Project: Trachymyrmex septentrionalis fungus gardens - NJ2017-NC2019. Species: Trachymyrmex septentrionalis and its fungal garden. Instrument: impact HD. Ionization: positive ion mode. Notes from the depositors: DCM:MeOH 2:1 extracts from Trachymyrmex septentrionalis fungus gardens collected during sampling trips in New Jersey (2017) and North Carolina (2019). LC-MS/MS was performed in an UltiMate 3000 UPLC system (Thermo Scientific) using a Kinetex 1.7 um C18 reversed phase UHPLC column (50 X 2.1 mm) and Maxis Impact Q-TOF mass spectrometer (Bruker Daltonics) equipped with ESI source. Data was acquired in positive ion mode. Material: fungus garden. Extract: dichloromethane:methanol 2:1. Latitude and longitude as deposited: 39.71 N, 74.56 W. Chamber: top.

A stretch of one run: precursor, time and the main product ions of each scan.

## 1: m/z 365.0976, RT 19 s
128.0465: 4, 140.0452: 4, 175.0371: 18, 185.0223: 3, 188.9641: 3, 188.9943: 3, 203.0362: 34, 204.0385: 5, 211.0509: 6, 214.0501: 3, 215.0362: 5, 217.0519: 4, 363.1194: 8, 365.0970: 100

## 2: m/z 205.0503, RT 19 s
81.0025: 5, 84.0485: 5, 84.9296: 5, 84.9974: 100, 86.0013: 11, 99.0162: 4, 127.0134: 6, 129.0554: 5, 144.0800: 14, 145.0249: 9, 145.0821: 5

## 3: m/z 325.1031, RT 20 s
84.9970: 10, 97.0000: 4, 115.0108: 2, 127.0136: 4, 136.0378: 9, 145.0256: 3, 174.0577: 18, 175.0408: 2, 175.0572: 5, 192.0688: 100, 193.0713: 12

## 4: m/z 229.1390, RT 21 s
70.0320: 24, 84.0499: 18, 96.0513: 4, 98.0303: 7, 114.0289: 10, 114.0639: 4, 122.0701: 3, 124.0508: 9, 126.0650: 3, 142.0628: 100, 143.0648: 3, 165.0821: 12, 183.0913: 4, 229.1392: 90

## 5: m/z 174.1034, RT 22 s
68.9996: 7, 70.0315: 6, 71.0274: 56, 83.0285: 9, 86.0301: 24, 87.0140: 100, 88.0570: 8, 104.0414: 5, 111.0286: 5, 128.0240: 5, 130.0397: 11, 146.0348: 16, 174.1026: 91

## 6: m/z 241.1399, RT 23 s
84.0511: 4, 98.0674: 2, 114.0288: 2, 126.0279: 2, 128.0824: 7, 144.0788: 3, 152.0834: 1, 158.0583: 2, 162.0402: 1, 163.0457: 1, 168.0772: 2, 196.0789: 11, 213.1408: 2, 241.1398: 100

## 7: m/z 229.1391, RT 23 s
70.0321: 16, 84.0143: 3, 84.0498: 6, 86.0312: 4, 96.0513: 4, 97.0546: 3, 114.0289: 10, 114.0633: 5, 124.0504: 6, 126.0680: 3, 142.0628: 100, 143.0676: 5, 170.0599: 6, 229.1381: 95

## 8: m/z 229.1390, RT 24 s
70.0323: 18, 96.0510: 9, 98.0305: 4, 114.0286: 8, 114.0664: 3, 116.0432: 2, 124.0512: 4, 126.0638: 2, 142.0629: 100, 143.0640: 4, 155.0647: 2, 170.0619: 4, 229.1387: 84

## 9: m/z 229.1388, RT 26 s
70.0319: 19, 91.0229: 5, 96.0516: 4, 114.0280: 11, 114.0649: 5, 116.0431: 6, 124.0506: 6, 126.0644: 5, 135.0202: 3, 138.0311: 4, 142.0627: 100, 143.0655: 9, 170.0607: 7, 229.1384: 79

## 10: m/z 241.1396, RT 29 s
79.0229: 5, 84.0505: 11, 95.0191: 4, 105.0390: 4, 111.0147: 4, 127.0255: 13, 128.0845: 6, 135.0571: 4, 196.0785: 12, 241.1387: 100

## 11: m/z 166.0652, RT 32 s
77.0062: 4, 79.0225: 6, 91.0246: 10, 93.0405: 10, 103.0260: 90, 104.0298: 9, 107.0224: 2, 120.0548: 100, 121.0582: 8

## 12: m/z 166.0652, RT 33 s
77.0064: 5, 79.0226: 8, 91.0247: 12, 93.0398: 11, 95.0209: 3, 102.0189: 3, 103.0260: 100, 104.0292: 7, 105.0174: 3, 107.0225: 3, 118.0376: 3, 119.0462: 3, 120.0547: 98, 121.0569: 8

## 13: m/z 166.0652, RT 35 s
77.0070: 7, 79.0222: 4, 84.9295: 2, 91.0248: 9, 93.0406: 11, 95.0191: 2, 103.0257: 87, 104.0298: 5, 118.0400: 3, 120.0546: 100, 121.0589: 8

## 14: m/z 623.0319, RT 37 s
289.9318: 8, 331.9455: 11, 351.9525: 8, 393.9640: 23, 413.9706: 16, 415.9656: 12, 455.9822: 17, 457.9790: 7, 475.9910: 21, 477.9846: 35, 540.0040: 96, 541.0059: 9, 558.0153: 29, 623.0319: 100

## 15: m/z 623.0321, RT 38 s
289.9318: 8, 331.9438: 11, 351.9514: 8, 393.9638: 22, 413.9714: 13, 415.9666: 14, 455.9836: 21, 457.9766: 6, 475.9896: 20, 477.9855: 36, 540.0044: 98, 541.0062: 9, 558.0143: 29, 623.0311: 100

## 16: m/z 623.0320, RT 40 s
289.9306: 8, 331.9442: 14, 351.9510: 8, 393.9644: 23, 413.9709: 17, 415.9667: 13, 455.9839: 17, 457.9767: 5, 475.9897: 21, 477.9860: 38, 540.0040: 89, 541.0081: 10, 558.0154: 28, 623.0322: 100

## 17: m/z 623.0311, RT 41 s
289.9314: 7, 331.9439: 10, 351.9506: 8, 393.9639: 22, 413.9717: 14, 415.9667: 14, 455.9828: 20, 457.9778: 6, 475.9899: 22, 477.9851: 35, 540.0037: 90, 541.0074: 10, 558.0157: 28, 623.0315: 100

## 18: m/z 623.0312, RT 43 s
289.9300: 7, 331.9436: 12, 351.9501: 8, 393.9635: 23, 413.9708: 14, 415.9662: 13, 455.9822: 20, 457.9786: 7, 475.9893: 20, 477.9849: 36, 540.0037: 96, 541.0066: 11, 558.0151: 32, 623.0314: 100

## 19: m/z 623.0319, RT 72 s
289.9320: 6, 331.9437: 12, 351.9515: 8, 393.9637: 22, 413.9701: 15, 415.9668: 13, 455.9839: 19, 457.9791: 5, 475.9898: 24, 477.9856: 36, 540.0045: 94, 541.0065: 10, 558.0154: 28, 623.0315: 100

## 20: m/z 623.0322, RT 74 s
289.9316: 7, 331.9443: 14, 351.9502: 9, 393.9649: 21, 413.9699: 13, 415.9667: 15, 455.9829: 17, 457.9770: 6, 475.9908: 22, 477.9853: 37, 540.0046: 93, 541.0063: 10, 558.0153: 31, 623.0319: 100

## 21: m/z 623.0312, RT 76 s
289.9309: 7, 331.9431: 13, 351.9518: 9, 393.9644: 22, 413.9715: 15, 415.9653: 14, 455.9826: 19, 457.9784: 6, 475.9898: 21, 477.9855: 39, 540.0040: 100, 541.0087: 10, 558.0145: 33, 623.0323: 100

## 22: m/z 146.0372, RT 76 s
91.0247: 26, 93.0283: 4, 103.9804: 4, 104.0206: 8, 117.0315: 11, 118.0398: 6, 121.9959: 4, 128.0228: 5, 146.0370: 100

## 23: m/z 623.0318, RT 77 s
289.9323: 7, 331.9436: 11, 351.9513: 9, 393.9638: 20, 413.9702: 13, 415.9668: 11, 455.9830: 19, 457.9798: 6, 475.9899: 20, 477.9865: 32, 540.0040: 91, 541.0039: 9, 558.0157: 28, 623.0316: 100

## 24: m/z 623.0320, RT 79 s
289.9296: 5, 331.9445: 11, 351.9522: 8, 353.9468: 5, 393.9640: 24, 413.9707: 12, 415.9671: 10, 455.9828: 16, 475.9903: 19, 477.9858: 32, 540.0038: 83, 541.0058: 9, 558.0156: 27, 623.0319: 100

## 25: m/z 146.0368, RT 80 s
91.0253: 10, 95.0208: 3, 104.0190: 5, 105.0157: 4, 117.0314: 10, 118.0384: 10, 128.0253: 7, 146.0371: 100

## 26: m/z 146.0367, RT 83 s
77.0067: 6, 91.0256: 13, 92.0270: 5, 104.0200: 10, 117.0336: 9, 118.0376: 17, 146.0367: 100

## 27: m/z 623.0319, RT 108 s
289.9307: 7, 331.9445: 14, 351.9519: 8, 353.9467: 5, 393.9642: 24, 413.9700: 14, 415.9669: 12, 455.9831: 21, 475.9894: 21, 477.9857: 39, 540.0037: 93, 541.0063: 10, 558.0159: 31, 623.0318: 100

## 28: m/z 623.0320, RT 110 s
289.9306: 6, 331.9442: 12, 351.9506: 7, 393.9638: 22, 413.9709: 15, 415.9659: 13, 455.9839: 21, 457.9786: 6, 475.9897: 21, 477.9861: 34, 540.0038: 89, 541.0077: 11, 558.0157: 30, 623.0314: 100

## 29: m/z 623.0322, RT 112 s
289.9311: 6, 331.9452: 10, 351.9508: 7, 393.9634: 19, 413.9707: 11, 415.9667: 13, 455.9830: 16, 457.9799: 6, 475.9895: 17, 477.9854: 33, 540.0037: 92, 541.0049: 10, 558.0146: 29, 623.0314: 100

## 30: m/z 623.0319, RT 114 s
289.9312: 6, 331.9442: 8, 351.9517: 7, 393.9635: 18, 413.9709: 10, 415.9666: 10, 455.9831: 18, 457.9782: 5, 475.9902: 17, 477.9856: 34, 540.0040: 87, 541.0071: 10, 558.0156: 29, 623.0321: 100

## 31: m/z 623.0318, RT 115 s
289.9320: 6, 331.9437: 10, 351.9518: 10, 393.9646: 24, 413.9709: 14, 415.9664: 15, 455.9836: 20, 457.9782: 6, 475.9897: 22, 477.9854: 37, 540.0042: 97, 541.0060: 11, 558.0147: 32, 623.0319: 100

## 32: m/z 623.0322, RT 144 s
289.9320: 8, 331.9442: 12, 351.9516: 8, 393.9638: 22, 413.9705: 12, 415.9676: 13, 455.9834: 17, 457.9801: 6, 475.9895: 22, 477.9857: 35, 540.0041: 98, 541.0061: 10, 558.0141: 31, 623.0319: 100

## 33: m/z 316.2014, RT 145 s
81.0387: 13, 84.0506: 11, 86.0672: 5, 95.0569: 3, 102.0632: 100, 103.0644: 3, 115.0124: 13, 123.0917: 30, 124.0940: 5, 128.0856: 4, 157.0327: 3, 161.0750: 3, 172.0262: 3, 316.2016: 21

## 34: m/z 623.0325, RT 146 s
289.9316: 6, 331.9448: 11, 351.9510: 9, 393.9648: 21, 413.9704: 13, 415.9660: 11, 455.9828: 17, 457.9789: 5, 475.9900: 21, 477.9862: 35, 540.0038: 85, 541.0079: 11, 558.0151: 30, 623.0316: 100

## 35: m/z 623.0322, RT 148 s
289.9310: 7, 331.9444: 12, 351.9502: 8, 393.9645: 19, 413.9708: 13, 415.9661: 14, 455.9831: 19, 457.9787: 6, 475.9896: 19, 477.9854: 35, 540.0037: 88, 541.0074: 9, 558.0156: 28, 623.0320: 100

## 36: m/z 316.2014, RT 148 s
79.0242: 3, 81.0381: 12, 84.0495: 10, 87.0136: 3, 102.0631: 100, 103.0662: 7, 115.0120: 15, 123.0911: 37, 128.0817: 13, 184.1509: 3, 316.2006: 16

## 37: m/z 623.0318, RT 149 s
289.9319: 7, 331.9448: 12, 351.9521: 8, 393.9635: 21, 413.9718: 14, 415.9657: 12, 455.9826: 18, 457.9789: 6, 475.9893: 18, 477.9850: 35, 540.0040: 91, 541.0072: 10, 558.0152: 29, 623.0318: 100

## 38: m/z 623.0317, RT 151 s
289.9321: 7, 331.9435: 11, 351.9511: 10, 393.9638: 20, 413.9720: 14, 415.9658: 14, 455.9831: 20, 457.9795: 6, 475.9895: 22, 477.9859: 35, 540.0045: 93, 541.0063: 10, 558.0154: 31, 623.0318: 100

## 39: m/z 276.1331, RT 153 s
92.0204: 10, 108.0167: 17, 124.0612: 26, 155.9884: 15, 186.0156: 7, 202.0545: 20, 203.0625: 41, 204.0256: 12, 218.0875: 35, 244.1046: 7, 246.0858: 14, 260.1023: 18, 261.1082: 38, 276.1326: 100

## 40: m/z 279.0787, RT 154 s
65.0054: 3, 92.0199: 25, 95.0309: 5, 108.0169: 60, 122.0455: 9, 124.0613: 100, 125.0634: 5, 155.9894: 44, 186.0142: 25, 204.0260: 50, 205.0295: 4, 213.0961: 20, 214.0992: 3, 279.0783: 9

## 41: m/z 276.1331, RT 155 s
92.0199: 26, 95.0306: 7, 108.0169: 72, 110.0328: 6, 122.0450: 9, 124.0614: 100, 155.9894: 39, 186.0139: 26, 203.0621: 7, 204.0259: 52, 213.0969: 23, 218.0861: 10, 261.1084: 8, 276.1322: 24

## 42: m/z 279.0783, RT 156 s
92.0199: 28, 95.0309: 4, 108.0168: 63, 109.0204: 4, 110.0331: 3, 122.0456: 9, 124.0613: 100, 125.0465: 4, 125.0639: 5, 155.9891: 39, 186.0139: 23, 204.0258: 49, 213.0966: 21, 279.0783: 9

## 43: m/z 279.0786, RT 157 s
92.0197: 28, 95.0309: 7, 108.0169: 64, 109.0202: 3, 110.0322: 3, 122.0452: 8, 124.0612: 100, 125.0643: 5, 155.9893: 43, 186.0138: 27, 204.0257: 53, 205.0292: 4, 213.0960: 20, 279.0787: 10

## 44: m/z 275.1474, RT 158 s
83.0544: 56, 85.0075: 56, 91.0239: 48, 93.0406: 42, 95.0564: 48, 108.0167: 70, 119.0592: 59, 124.0614: 100, 137.0731: 42, 154.1004: 85, 164.0853: 46, 165.0696: 42, 182.0978: 73, 275.1475: 46

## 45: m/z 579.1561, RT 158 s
184.0543: 7, 275.1474: 11, 279.1082: 8, 281.1279: 13, 297.1168: 13, 297.1544: 5, 299.1352: 13, 301.0618: 100, 302.0661: 18, 307.1037: 7, 309.1240: 10, 310.1665: 7, 321.1248: 5, 343.1023: 5

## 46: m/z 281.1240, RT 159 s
92.0206: 36, 95.0333: 5, 108.0171: 57, 120.0560: 22, 122.0461: 8, 124.0614: 100, 125.0660: 5, 155.9884: 32, 186.0128: 20, 204.0260: 43, 213.0977: 17, 214.1006: 7, 279.0767: 8, 281.1225: 6

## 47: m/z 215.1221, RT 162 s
67.0192: 9, 70.9799: 10, 85.0093: 7, 93.0405: 10, 95.0190: 10, 95.0563: 22, 99.0172: 11, 109.0735: 8, 111.0529: 8, 126.1021: 10, 137.0706: 8, 154.0986: 18, 155.0846: 100, 215.1206: 24

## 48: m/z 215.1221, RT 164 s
70.9804: 12, 85.0101: 10, 91.0232: 14, 93.0381: 9, 95.0556: 37, 105.0429: 11, 107.0577: 11, 109.0357: 9, 109.0739: 14, 137.0373: 13, 154.0996: 25, 155.0842: 100, 167.0382: 18, 215.1219: 20

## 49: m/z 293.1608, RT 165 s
107.0207: 3, 107.0591: 5, 119.0570: 5, 131.0620: 4, 144.0186: 3, 145.0401: 5, 157.0811: 3, 162.0348: 8, 165.0690: 4, 173.0796: 4, 213.0700: 4, 275.1501: 11, 291.1058: 10, 293.1600: 100

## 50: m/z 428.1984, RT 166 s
86.0663: 8, 91.0255: 8, 104.0796: 20, 124.9742: 12, 125.0700: 7, 135.0561: 6, 179.0918: 5, 184.0542: 100, 187.0918: 5, 215.1139: 5, 410.1863: 8, 425.2074: 13, 426.2067: 8, 428.2007: 9

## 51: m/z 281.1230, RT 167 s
108.0154: 6, 124.0620: 11, 163.0202: 5, 174.9836: 7, 203.9885: 21, 207.0110: 6, 219.0110: 16, 220.0166: 5, 247.9813: 6, 263.0042: 100, 264.0094: 11, 265.9926: 8, 279.0773: 5, 279.1095: 5

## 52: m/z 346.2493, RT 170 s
86.0661: 14, 182.1351: 8, 184.1164: 10, 207.1181: 8, 225.1324: 14, 250.2026: 8, 252.1818: 88, 253.1859: 13, 268.2173: 12, 270.1936: 100, 271.1983: 11, 292.2148: 12, 310.2261: 31, 328.2392: 31

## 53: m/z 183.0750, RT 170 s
97.9407: 3, 115.0280: 41, 142.0403: 5, 168.0492: 8, 183.0723: 100

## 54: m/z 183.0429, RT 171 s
115.0289: 100, 167.0476: 21, 168.0425: 55

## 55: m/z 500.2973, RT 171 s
116.0408: 4, 134.0721: 8, 149.0736: 6, 157.0794: 5, 161.0729: 6, 175.0891: 4, 261.0717: 5, 365.1936: 7, 482.2478: 4, 483.2879: 5, 497.2407: 7, 498.2468: 10, 498.2772: 12, 500.3002: 100

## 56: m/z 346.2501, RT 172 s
86.0655: 20, 95.0564: 18, 140.0827: 10, 153.1053: 26, 158.0959: 18, 250.1646: 29, 252.1815: 94, 268.1775: 24, 268.2131: 28, 270.1930: 100, 271.1969: 13, 310.2263: 42, 326.2213: 20, 328.2375: 32

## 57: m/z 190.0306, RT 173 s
116.0228: 62, 128.0248: 20, 134.0424: 5, 144.0207: 68, 162.0334: 7, 172.0188: 100, 173.0258: 7, 190.0320: 63

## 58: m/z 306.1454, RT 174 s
136.0366: 3, 218.0510: 6, 235.0679: 7, 248.0995: 3, 261.0722: 4, 274.1202: 2, 276.0964: 100, 277.0998: 13, 290.1146: 3, 291.1208: 49, 292.1236: 7, 306.1452: 79

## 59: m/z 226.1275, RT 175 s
80.0184: 10, 95.0564: 14, 96.0148: 13, 106.0376: 7, 123.0544: 9, 138.1030: 9, 148.0890: 23, 162.1067: 17, 166.1019: 25, 180.1180: 6, 184.1113: 6, 190.1042: 19, 208.1150: 100, 209.1184: 9

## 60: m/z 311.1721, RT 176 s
107.0597: 7, 119.0592: 11, 120.0557: 9, 136.0395: 16, 137.0396: 15, 145.0789: 8, 147.0568: 7, 157.0780: 8, 187.0177: 8, 232.0474: 10, 246.0954: 8, 309.1186: 13, 309.1568: 17, 311.1714: 100

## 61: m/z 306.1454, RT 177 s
105.0416: 4, 119.0081: 3, 136.0366: 19, 218.0513: 5, 233.0734: 10, 235.0667: 5, 248.0995: 4, 276.0966: 100, 277.0999: 15, 290.1087: 3, 291.1192: 59, 292.1225: 8, 293.1301: 4, 306.1447: 86

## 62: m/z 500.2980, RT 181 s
121.0641: 8, 134.0728: 9, 147.0922: 6, 173.1112: 7, 188.1234: 7, 456.3053: 23, 482.2864: 10, 483.2867: 7, 484.3016: 25, 485.3024: 7, 497.2280: 9, 498.2591: 7, 498.2839: 9, 500.2966: 100

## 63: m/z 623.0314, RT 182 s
289.9306: 7, 331.9432: 13, 351.9524: 10, 393.9639: 23, 413.9704: 15, 415.9666: 13, 455.9830: 23, 457.9788: 6, 475.9892: 25, 477.9855: 39, 540.0037: 95, 541.0057: 10, 558.0142: 33, 623.0311: 100

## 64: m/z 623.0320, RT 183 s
289.9304: 7, 331.9458: 13, 351.9515: 9, 393.9636: 22, 413.9713: 13, 415.9668: 12, 455.9832: 18, 457.9804: 5, 475.9902: 21, 477.9855: 35, 540.0042: 91, 541.0057: 8, 558.0145: 30, 623.0312: 100

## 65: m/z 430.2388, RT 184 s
81.0391: 2, 84.0497: 3, 99.0150: 5, 102.0633: 5, 115.0123: 12, 123.0911: 16, 159.0437: 34, 160.0473: 4, 176.0713: 4, 216.1062: 100, 217.1104: 13, 242.1231: 6, 430.2361: 8

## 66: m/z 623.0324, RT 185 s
289.9299: 7, 331.9441: 12, 351.9509: 9, 393.9646: 22, 413.9712: 16, 415.9672: 14, 455.9832: 20, 457.9780: 6, 475.9902: 20, 477.9853: 37, 540.0041: 96, 541.0059: 10, 558.0153: 30, 623.0326: 100

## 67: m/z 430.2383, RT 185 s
99.0151: 3, 102.0623: 5, 115.0105: 7, 123.0905: 22, 133.0753: 3, 135.0554: 3, 159.0436: 26, 160.0478: 4, 171.0963: 4, 176.0732: 4, 216.1062: 100, 217.1093: 12, 242.1257: 5, 430.2383: 6

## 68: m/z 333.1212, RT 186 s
109.0745: 11, 131.0639: 6, 133.0781: 8, 137.0351: 6, 159.0983: 6, 173.0780: 7, 181.0803: 7, 195.0960: 6, 199.1295: 6, 207.0813: 100, 208.0869: 11, 269.1357: 7, 315.1053: 8, 333.1241: 25

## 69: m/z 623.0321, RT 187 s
289.9304: 6, 331.9424: 9, 351.9506: 8, 393.9643: 21, 413.9698: 12, 415.9668: 12, 455.9818: 17, 457.9791: 5, 475.9913: 21, 477.9857: 32, 540.0034: 89, 541.0074: 9, 558.0146: 27, 623.0316: 100

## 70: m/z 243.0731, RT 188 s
107.0570: 4, 118.0361: 4, 130.0411: 6, 145.0534: 21, 170.0510: 26, 172.0659: 100, 173.0690: 7, 182.0538: 4, 198.0482: 62, 199.0494: 6, 200.0653: 10, 216.0602: 47, 217.0655: 4, 243.0729: 45

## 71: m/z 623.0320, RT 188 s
289.9310: 9, 331.9447: 11, 351.9499: 8, 393.9639: 24, 413.9721: 14, 415.9672: 13, 455.9837: 19, 457.9781: 7, 475.9895: 22, 477.9857: 38, 540.0052: 96, 541.0083: 11, 558.0151: 31, 623.0319: 100

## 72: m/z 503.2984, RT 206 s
119.0591: 19, 145.0786: 22, 147.0918: 18, 159.0963: 31, 171.0950: 17, 173.1123: 17, 189.1090: 20, 201.1087: 24, 217.1050: 19, 219.1207: 17, 439.2792: 16, 457.2892: 24, 487.3018: 22, 501.2775: 100

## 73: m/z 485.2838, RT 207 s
121.0746: 9, 133.0766: 10, 157.0793: 10, 159.0951: 11, 161.1119: 8, 163.0897: 8, 171.0964: 9, 173.1126: 10, 185.1139: 11, 219.1232: 8, 231.1205: 8, 469.2865: 10, 483.2640: 29, 485.2832: 100

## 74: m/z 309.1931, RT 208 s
81.0380: 8, 93.0404: 16, 105.0410: 11, 107.0583: 9, 119.0624: 10, 123.0911: 7, 135.0908: 7, 138.1038: 7, 145.0777: 13, 149.0737: 9, 159.0951: 10, 175.0906: 9, 292.2184: 18, 309.1938: 100

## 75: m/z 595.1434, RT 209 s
119.0231: 6, 147.0208: 100, 148.0252: 13, 165.0327: 3, 184.0536: 4, 287.0430: 30, 288.0462: 6, 291.0732: 6, 309.0871: 2

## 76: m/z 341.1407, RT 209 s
105.0055: 100, 106.0080: 7, 109.0749: 5, 119.0579: 6, 121.0380: 5, 121.0747: 8, 133.0750: 4, 135.0553: 5, 151.0910: 5, 174.0706: 10, 282.2340: 5, 284.2116: 10, 292.2153: 5, 339.1728: 6

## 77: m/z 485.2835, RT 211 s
95.0556: 4, 145.0777: 8, 157.0804: 4, 159.0954: 7, 171.0968: 4, 173.1111: 6, 175.0917: 4, 175.1277: 5, 203.1241: 5, 225.1485: 4, 453.2564: 12, 469.2912: 5, 483.2676: 76, 485.2836: 100

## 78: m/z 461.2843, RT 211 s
119.0590: 89, 121.0751: 70, 133.0768: 79, 145.0787: 62, 159.0947: 87, 161.0738: 62, 163.0893: 61, 175.1280: 50, 177.1079: 93, 189.1082: 57, 205.1045: 100, 219.1212: 74, 265.1294: 60, 425.2625: 56

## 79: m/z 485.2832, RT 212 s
95.0551: 7, 119.0590: 11, 147.0938: 8, 159.0958: 10, 161.1115: 7, 163.0903: 8, 173.1131: 10, 201.1096: 7, 203.1246: 10, 217.1077: 9, 451.2797: 7, 453.2546: 14, 483.2671: 96, 485.2835: 100

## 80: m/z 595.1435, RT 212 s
119.0245: 4, 147.0212: 100, 148.0245: 15, 152.0340: 8, 184.0539: 8, 249.0984: 5, 287.0433: 77, 288.0472: 16, 309.1888: 10, 555.2946: 5, 557.3129: 7, 592.3525: 4, 593.3016: 10, 593.3589: 4

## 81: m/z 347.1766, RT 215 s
133.0771: 11, 145.0790: 21, 159.0582: 28, 161.0394: 20, 161.0756: 10, 185.0764: 12, 201.0728: 100, 202.0808: 11, 213.0725: 20, 219.0835: 10, 227.0907: 30, 283.1556: 17, 329.1647: 25, 347.1774: 19

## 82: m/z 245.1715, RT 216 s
82.0339: 8, 85.0089: 55, 87.0137: 8, 93.0403: 14, 97.0357: 8, 142.1356: 100, 152.1203: 11, 153.1062: 8, 170.1327: 80, 171.1377: 7, 184.1506: 7, 185.1336: 52, 186.1388: 9, 245.1724: 13

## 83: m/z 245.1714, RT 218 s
74.0248: 13, 85.0090: 65, 91.0250: 10, 93.0401: 7, 95.0565: 7, 96.0500: 7, 97.0348: 13, 107.0609: 7, 109.0737: 19, 142.1355: 100, 143.1398: 9, 152.1212: 14, 170.1330: 69, 185.1348: 46

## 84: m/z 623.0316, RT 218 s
289.9314: 6, 331.9434: 12, 351.9536: 8, 393.9637: 19, 413.9720: 14, 415.9659: 11, 455.9825: 16, 457.9805: 5, 475.9896: 17, 477.9854: 33, 540.0038: 87, 541.0067: 9, 558.0153: 28, 623.0320: 100

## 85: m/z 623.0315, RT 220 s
331.9449: 9, 351.9513: 8, 393.9639: 19, 395.9607: 5, 413.9702: 10, 415.9668: 10, 455.9834: 16, 457.9791: 5, 475.9894: 18, 477.9854: 35, 540.0042: 82, 541.0064: 8, 558.0164: 28, 623.0316: 100

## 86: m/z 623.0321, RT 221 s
289.9319: 6, 331.9443: 8, 351.9513: 7, 393.9632: 19, 413.9704: 10, 415.9652: 10, 455.9825: 14, 457.9789: 5, 475.9891: 15, 477.9861: 29, 540.0040: 82, 541.0085: 8, 558.0155: 27, 623.0318: 100

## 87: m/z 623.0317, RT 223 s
289.9325: 7, 331.9442: 11, 351.9522: 7, 393.9653: 22, 413.9721: 14, 415.9663: 13, 455.9831: 17, 457.9791: 6, 475.9895: 20, 477.9856: 34, 540.0046: 93, 541.0057: 10, 558.0151: 31, 623.0320: 100

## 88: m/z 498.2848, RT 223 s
125.9967: 100, 145.0783: 6, 159.0956: 13, 161.1102: 7, 173.1126: 6, 199.1313: 7, 213.1457: 6, 319.2324: 13, 337.2429: 30, 338.2464: 6, 355.2540: 26, 356.2593: 9, 462.2627: 9, 480.2744: 18

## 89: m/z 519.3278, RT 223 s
145.0777: 15, 147.9809: 100, 159.0949: 23, 161.1122: 14, 173.1131: 33, 175.1272: 22, 187.1271: 15, 191.1242: 37, 203.1248: 21, 219.1233: 16, 259.1195: 42, 481.2941: 19, 517.3124: 79, 519.3276: 22

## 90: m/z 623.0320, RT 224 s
289.9313: 6, 331.9450: 9, 351.9516: 9, 393.9647: 21, 413.9719: 12, 415.9664: 12, 455.9825: 16, 457.9768: 6, 475.9896: 20, 477.9858: 31, 540.0041: 86, 541.0073: 11, 558.0148: 28, 623.0318: 100

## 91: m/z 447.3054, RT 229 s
107.0581: 33, 121.0753: 100, 135.0931: 37, 145.0784: 52, 147.0938: 40, 159.0948: 39, 163.0905: 45, 173.1126: 53, 187.1285: 48, 205.1402: 70, 223.1518: 37, 251.1505: 45, 393.2708: 33, 411.2860: 37
